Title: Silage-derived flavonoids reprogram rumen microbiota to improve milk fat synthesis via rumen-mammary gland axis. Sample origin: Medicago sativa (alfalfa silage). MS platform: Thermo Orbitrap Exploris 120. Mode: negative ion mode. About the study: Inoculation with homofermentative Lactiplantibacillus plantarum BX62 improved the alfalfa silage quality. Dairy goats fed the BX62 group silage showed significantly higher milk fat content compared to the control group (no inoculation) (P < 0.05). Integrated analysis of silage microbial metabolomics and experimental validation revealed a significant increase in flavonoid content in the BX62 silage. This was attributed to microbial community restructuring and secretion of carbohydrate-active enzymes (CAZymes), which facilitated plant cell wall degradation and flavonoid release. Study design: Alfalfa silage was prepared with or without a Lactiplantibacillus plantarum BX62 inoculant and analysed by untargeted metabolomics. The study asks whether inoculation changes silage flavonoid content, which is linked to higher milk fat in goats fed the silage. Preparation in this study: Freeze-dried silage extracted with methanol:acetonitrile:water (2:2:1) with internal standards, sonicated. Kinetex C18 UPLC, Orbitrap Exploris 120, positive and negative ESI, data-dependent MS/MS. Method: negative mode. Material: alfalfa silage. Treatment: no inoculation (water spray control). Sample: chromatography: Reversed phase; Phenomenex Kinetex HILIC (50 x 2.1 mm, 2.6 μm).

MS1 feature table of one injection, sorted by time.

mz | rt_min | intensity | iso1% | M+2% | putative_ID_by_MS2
235.169 | 4.45 | 3.9e7 | 16 | - |
585.414 | 4.45 | 1.6e7 | 42 | - |
293.211 | 4.46 | 1.8e9 | 20 | 2 |
369.121 | 4.46 | 1.5e8 | 16 | 3 |
587.429 | 4.46 | 1.3e8 | 40 | 9 |
275.201 | 4.46 | 1.3e8 | 20 | 2 |
329.187 | 4.46 | 7.1e7 | 19 | 31 |
609.411 | 4.46 | 9.4e6 | 40 | 11 |
116.928 | 4.47 | 1.3e7 | - | - |
291.196 | 4.48 | 3.6e8 | 19 | - | C18H27O3-
89.024 | 4.48 | 5.8e7 | - | - | C3H5O3-
603.425 | 4.48 | 3.2e7 | 40 | 8 |
100.933 | 4.48 | 1.6e7 | - | - |
309.206 | 4.48 | 8.2e7 | 20 | 2 | C18H29O4-
345.182 | 4.49 | 1.5e7 | 22 | 34 |
765.440 | 4.50 | 1.1e7 | 48 | 15 |
285.206 | 4.52 | 1.4e7 | 18 | - |
190.258 | 4.52 | 9.4e6 | 10 | - |
795.451 | 4.53 | 8.1e7 | 46 | 13 | C42H67O14-
331.203 | 4.55 | 2.2e7 | 20 | 30 |
295.226 | 4.56 | 4.9e8 | 20 | 2 | C18H31O3-
591.461 | 4.56 | 2.0e7 | 43 | 9 |
315.253 | 4.56 | 1.5e7 | 21 | 3 | C18H35O4-
392.279 | 4.56 | 9.4e6 | 26 | - | C23H38NO4-
265.147 | 4.57 | 1.3e7 | - | - |
1067.539 | 4.58 | 1.7e7 | 61 | 22 | C54H83O21-
381.263 | 4.61 | 4.2e7 | 25 | 3 | C22H37O5-
293.211 | 4.62 | 2.7e8 | 20 | - | C18H29O3-
89.024 | 4.62 | 5.3e7 | - | - | C3H5O3-
589.445 | 4.62 | 1.1e7 | 41 | - |
311.222 | 4.62 | 4.0e7 | 19 | 2 | C18H31O4-
406.295 | 4.64 | 2.3e7 | 25 | 4 | C24H40NO4-
271.227 | 4.64 | 2.6e7 | 17 | 2 | C16H31O3-
165.040 | 4.65 | 8.6e6 | 4 | - |
939.493 | 4.68 | 2.4e7 | 53 | 18 |
100.933 | 4.68 | 2.2e7 | - | - |
593.477 | 4.68 | 1.2e7 | 42 | - |
321.242 | 4.68 | 8.7e6 | 25 | - |
395.136 | 4.69 | 4.8e8 | 18 | 3 |
297.242 | 4.70 | 8.8e8 | 20 | 2 |
595.492 | 4.70 | 5.3e7 | 41 | 8 |
371.136 | 4.70 | 3.2e7 | 17 | 4 |
333.219 | 4.70 | 4.3e7 | 22 | 31 |
185.154 | 4.70 | 1.2e7 | 11 | - |
89.024 | 4.71 | 5.5e7 | - | - | C3H5O3-
205.159 | 4.72 | 7.8e7 | 16 | 1 |
373.167 | 4.72 | 1.0e7 | 18 | - |
605.239 | 4.73 | 3.9e7 | 39 | 9 |
408.310 | 4.74 | 9.1e6 | 26 | 5 | C24H42NO4-
392.256 | 4.74 | 1.2e7 | 24 | 30 |
89.024 | 4.75 | 5.2e7 | - | - | C3H5O3-
440.279 | 4.76 | 1.6e7 | 30 | 5 | C27H38NO4-
356.235 | 4.76 | 1.5e7 | 24 | 33 |
380.279 | 4.76 | 1.2e7 | 22 | - |
313.237 | 4.77 | 1.7e7 | 19 | 2 | C18H33O4-
633.399 | 4.78 | 1.7e7 | 41 | 11 |
243.196 | 4.78 | 8.0e6 | 15 | - | C14H27O3-
337.237 | 4.80 | 9.9e6 | 20 | - | C20H33O4-
249.185 | 4.82 | 1.0e7 | 18 | - |
199.169 | 4.84 | 1.2e8 | 13 | 1 |
411.274 | 4.84 | 1.6e7 | 25 | 4 | C23H39O6-
387.229 | 4.84 | 1.1e7 | 21 | 30 |
297.242 | 4.85 | 9.7e7 | 19 | - |
677.352 | 4.86 | 8.7e7 | 40 | 10 | C36H53O12-
299.258 | 4.88 | 3.4e8 | 20 | 2 |
599.524 | 4.88 | 2.1e7 | 39 | 8 |
335.235 | 4.88 | 3.3e7 | 20 | 31 |
239.059 | 4.88 | 2.2e7 | - | - |
497.091 | 4.88 | 2.0e7 | 40 | 55 |
223.027 | 4.88 | 1.9e7 | - | - |
100.933 | 4.89 | 2.6e7 | - | - |
547.233 | 4.89 | 1.7e7 | 36 | 8 |
410.326 | 4.89 | 1.4e7 | 29 | 4 | C24H44NO4-
358.250 | 4.92 | 3.3e7 | 23 | 32 |
382.295 | 4.92 | 1.6e7 | 24 | 3 | C22H40NO4-
263.201 | 4.93 | 4.6e7 | 18 | 2 |
543.331 | 4.94 | 3.0e7 | 35 | 7 | C32H47O7-
809.394 | 4.97 | 2.7e7 | 44 | 12 | C41H61O16-
275.201 | 4.97 | 1.7e7 | 19 | 2 |
251.201 | 4.98 | 9.6e6 | 17 | - |
413.289 | 5.00 | 8.9e6 | 26 | - |
389.245 | 5.01 | 8.6e6 | 22 | 32 |
100.933 | 5.01 | 3.0e7 | - | - |
277.216 | 5.03 | 1.8e9 | 20 | 2 | C18H29O2-
293.211 | 5.03 | 2.0e8 | 19 | 2 | C18H29O3-
287.221 | 5.03 | 2.8e7 | 19 | 2 | C16H31O4-
555.440 | 5.03 | 4.0e8 | 40 | 9 |
591.259 | 5.03 | 3.6e7 | 40 | 15 |
831.490 | 5.03 | 1.2e7 | 46 | 16 |
313.193 | 5.05 | 2.7e7 | 21 | 34 |
271.227 | 5.06 | 2.4e7 | 18 | - | C16H31O3-
243.195 | 5.07 | 6.8e7 | 14 | 2 | C14H27O3-
766.381 | 5.07 | 2.2e7 | 47 | 40 |
437.147 | 5.07 | 1.0e7 | 22 | - |
311.294 | 5.08 | 2.9e7 | 23 | 3 |
239.059 | 5.09 | 2.5e7 | - | - |
265.216 | 5.09 | 2.0e7 | 19 | 2 |
223.027 | 5.09 | 1.9e7 | - | - |
313.077 | 5.09 | 1.0e7 | 22 | 12 |
571.109 | 5.09 | 4.7e7 | 49 | 64 |
598.128 | 5.09 | 1.1e7 | 54 | 35 |
239.201 | 5.11 | 2.1e7 | 16 | - |
227.201 | 5.12 | 1.5e8 | 15 | 1 |
750.386 | 5.14 | 7.3e7 | 47 | 39 |
777.405 | 5.14 | 1.8e7 | 47 | 14 |
997.497 | 5.14 | 9.4e6 | 57 | 22 | C50H77O20-
1027.507 | 5.14 | 8.4e7 | 56 | 18 |
253.216 | 5.14 | 3.6e7 | 17 | 2 |
734.391 | 5.16 | 1.5e8 | 47 | 41 |
761.410 | 5.16 | 2.9e7 | 45 | 13 |
543.282 | 5.16 | 1.3e7 | 27 | 6 |
412.261 | 5.18 | 8.2e6 | 24 | 28 |
376.284 | 5.18 | 3.1e7 | 24 | 3 |
279.232 | 5.19 | 8.0e8 | 20 | 2 |
559.471 | 5.19 | 1.5e8 | 41 | 8 | C36H63O4-
390.300 | 5.19 | 1.1e8 | 26 | 4 |
426.276 | 5.19 | 3.3e7 | 25 | 31 | C24H41ClNO3-
311.167 | 5.19 | 3.0e7 | 16 | 4 |
315.208 | 5.19 | 2.8e7 | 21 | 32 |
295.227 | 5.20 | 3.3e7 | 18 | 2 | C18H31O3-
476.276 | 5.20 | 1.3e7 | 28 | 5 | C23H43NO7P-
813.493 | 5.20 | 9.9e6 | 50 | - |
453.295 | 5.21 | 1.1e7 | 28 | 4 |
269.211 | 5.22 | 9.5e6 | 19 | - | C16H29O3-
257.211 | 5.23 | 3.2e7 | 16 | 2 | C15H29O3-
241.216 | 5.24 | 6.8e7 | 16 | 1 |
305.247 | 5.25 | 1.1e7 | 23 | - |
267.232 | 5.26 | 8.8e6 | 21 | - |
253.216 | 5.26 | 8.6e7 | 17 | 2 |
645.128 | 5.27 | 3.8e7 | 57 | 75 |
672.147 | 5.27 | 2.3e7 | 56 | 42 |
392.315 | 5.34 | 1.6e7 | 24 | 5 |
424.284 | 5.34 | 1.6e7 | 30 | 5 | C27H38NO3-
428.292 | 5.34 | 1.4e7 | 27 | 32 |
334.222 | 5.34 | 8.5e6 | 17 | - |
307.203 | 5.35 | 4.8e7 | 18 | 32 |
255.232 | 5.35 | 1.5e8 | 18 | 2 |
664.549 | 5.35 | 9.6e6 | 45 | 12 |
271.227 | 5.36 | 6.1e8 | 17 | 2 | C16H31O3-
543.461 | 5.36 | 1.8e8 | 36 | 7 | C32H63O6-
511.471 | 5.36 | 2.5e7 | 37 | 7 | C32H63O4-
815.495 | 5.37 | 1.7e8 | 49 | 22 |
685.479 | 5.37 | 2.2e7 | 41 | - | C38H70O8P-
713.510 | 5.37 | 1.5e7 | 41 | - | *OCC(COP(=O)(O)OC)O* with * = 2 chains, 36:2 in total, C40H75O8P [M-H]-
747.515 | 5.37 | 1.4e7 | 44 | 15 | PG 34:1, C40H77O10P [M-H]-
843.526 | 5.37 | 1.0e7 | 50 | 27 |
687.493 | 5.37 | 8.5e6 | 39 | 10 |
711.494 | 5.37 | 8.2e6 | 50 | - |
269.130 | 5.37 | 3.8e7 | 15 | 2 |
541.364 | 5.37 | 9.3e6 | - | - |
537.487 | 5.37 | 8.3e6 | 42 | 9 |
281.247 | 5.38 | 4.4e7 | 19 | 2 |
499.256 | 5.40 | 8.9e6 | 24 | - |
327.289 | 5.43 | 1.6e7 | 22 | 3 | C20H39O3-
363.266 | 5.43 | 8.1e6 | 23 | 34 | C20H40ClO3-
719.146 | 5.45 | 2.3e7 | 62 | 81 |
746.165 | 5.45 | 1.7e7 | 64 | 51 |
269.247 | 5.48 | 1.0e7 | 19 | - |
895.393 | 5.49 | 1.4e7 | 50 | - | C44H63O19-
633.365 | 5.49 | 8.4e6 | 36 | - |
368.315 | 5.50 | 1.1e7 | 24 | 4 | C22H42NO3-
404.292 | 5.50 | 1.0e7 | 24 | 32 |
287.222 | 5.54 | 9.8e6 | - | - | C16H31O4-
631.488 | 5.58 | 1.3e7 | 43 | 9 |
728.475 | 5.58 | 9.3e6 | 51 | 15 |
517.279 | 5.59 | 8.1e6 | 33 | 7 | C29H41O8-
604.469 | 5.60 | 4.2e7 | 36 | 35 |
293.178 | 5.60 | 3.2e7 | 15 | 4 |
325.183 | 5.60 | 2.2e7 | 20 | 4 |
283.263 | 5.60 | 2.2e7 | 19 | - |
837.479 | 5.61 | 1.8e7 | 48 | - |
793.165 | 5.62 | 1.2e7 | 69 | 89 |
158.975 | 5.79 | 1.6e8 | - | - |
100.933 | 5.79 | 1.2e8 | - | - |
159.975 | 5.79 | 1.7e7 | 10 | - |
101.933 | 5.79 | 1.3e7 | 5 | - |
685.479 | 5.79 | 1.2e7 | 40 | - | C38H70O8P-
156.980 | 5.79 | 8.3e6 | 4 | 17 |
713.511 | 5.80 | 8.8e6 | 45 | - | C40H74O8P-
134.894 | 5.81 | 1.4e7 | - | - |
339.198 | 5.81 | 1.2e7 | 21 | 4 |
89.024 | 5.84 | 1.9e7 | - | - | C3H5O3-
116.928 | 5.85 | 2.8e7 | - | - |
271.227 | 5.89 | 3.8e7 | 17 | 2 | C16H31O3-
89.024 | 5.89 | 2.5e7 | - | - | C3H5O3-
293.211 | 5.89 | 9.2e6 | 20 | - | C18H29O3-
277.216 | 5.90 | 5.5e7 | 20 | 2 | C18H29O2-
279.232 | 5.90 | 2.4e7 | 20 | 2 |
141.016 | 5.90 | 9.8e6 | - | - |
299.258 | 5.90 | 9.3e6 | 21 | - |
141.016 | 5.93 | 3.0e7 | - | - |
